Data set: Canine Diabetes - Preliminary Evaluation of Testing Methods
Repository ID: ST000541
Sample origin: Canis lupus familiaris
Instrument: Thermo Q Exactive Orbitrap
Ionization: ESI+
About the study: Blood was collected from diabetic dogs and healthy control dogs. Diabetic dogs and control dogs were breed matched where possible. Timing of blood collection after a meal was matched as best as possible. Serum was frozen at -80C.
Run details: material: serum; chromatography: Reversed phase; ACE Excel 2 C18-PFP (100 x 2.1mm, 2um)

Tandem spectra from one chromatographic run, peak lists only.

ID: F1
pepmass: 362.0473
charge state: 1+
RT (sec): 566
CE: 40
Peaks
#1 316.0156, 7
#2 298.0056, 3
#3 292.9998, 34
#4 274.9884, 22
#5 229.0383, 36
#6 213.0432, 17
#7 211.0275, 100
#8 195.0333, 6
#9 193.0171, 20
#10 56.9651, 20

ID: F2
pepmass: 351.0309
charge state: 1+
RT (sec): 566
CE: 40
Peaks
#1 333.3374, 26
#2 229.0370, 33
#3 228.0301, 37
#4 211.0286, 57
#5 210.0204, 100
#6 109.8802, 25
#7 102.0280, 25
#8 93.0696, 23
#9 58.9997, 22

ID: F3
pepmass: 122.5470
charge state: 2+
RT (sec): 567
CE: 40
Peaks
#1 99.5309, 5
#2 97.0285, 10
#3 90.5258, 4
#4 88.5250, 5
#5 88.0231, 100
#6 85.5204, 5
#7 79.0179, 79
#8 76.5150, 39
#9 70.0126, 7
#10 67.5100, 41
#11 58.5047, 9
#12 56.9650, 81

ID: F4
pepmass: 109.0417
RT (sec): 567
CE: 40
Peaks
#1 96.0092, 28
#2 90.9474, 4
#3 87.0040, 100
#4 86.0065, 12
#5 77.9986, 7
#6 74.9978, 4
#7 72.9371, 7

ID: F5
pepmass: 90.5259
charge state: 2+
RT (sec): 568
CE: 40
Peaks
#1 151.2500, 9
#2 109.9348, 7
#3 93.4860, 8
#4 88.0232, 12
#5 79.0183, 10
#6 76.5151, 47
#7 67.5100, 40
#8 64.2571, 8
#9 64.2034, 8
#10 61.4927, 8
#11 60.5434, 9
#12 59.8092, 8
#13 56.9652, 100
#14 52.1655, 8

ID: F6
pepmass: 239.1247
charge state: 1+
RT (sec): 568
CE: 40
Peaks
#1 165.0888, 100
#2 106.6193, 51
#3 84.9598, 68

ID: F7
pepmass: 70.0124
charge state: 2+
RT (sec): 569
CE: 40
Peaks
#1 88.0519, 90
#2 77.7731, 100
#3 72.2444, 90
#4 67.9162, 87
#5 54.0088, 90

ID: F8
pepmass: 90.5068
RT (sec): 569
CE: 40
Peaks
#1 88.0231, 6
#2 79.0182, 5
#3 76.5151, 38
#4 74.4797, 3
#5 67.5100, 23
#6 58.3222, 4
#7 56.9651, 100
#8 54.1095, 3

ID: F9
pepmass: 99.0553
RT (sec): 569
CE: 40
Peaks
#1 99.0550, 61
#2 94.9507, 51
#3 88.1060, 47
#4 87.0041, 100
#5 56.9649, 91

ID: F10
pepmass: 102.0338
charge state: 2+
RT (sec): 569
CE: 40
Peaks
#1 88.0231, 39
#2 85.5204, 9
#3 79.0179, 32
#4 76.5151, 54
#5 67.5100, 41
#6 61.0398, 7
#7 60.0447, 28
#8 59.0606, 5
#9 58.5049, 9
#10 56.9651, 100

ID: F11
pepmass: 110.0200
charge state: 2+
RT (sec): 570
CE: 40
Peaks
#1 131.9740, 17
#2 113.9634, 29
#3 98.5120, 5
#4 97.0095, 4
#5 96.0095, 30
#6 90.9479, 4
#7 87.5055, 5
#8 87.0040, 100
#9 86.5056, 5
#10 86.0064, 4
#11 77.9987, 5
#12 72.9371, 6

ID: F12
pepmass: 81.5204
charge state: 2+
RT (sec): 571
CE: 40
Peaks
#1 143.8920, 20
#2 134.4463, 20
#3 120.2490, 20
#4 76.5153, 33
#5 69.8404, 22
#6 67.5100, 34
#7 56.9651, 100
#8 54.0343, 29
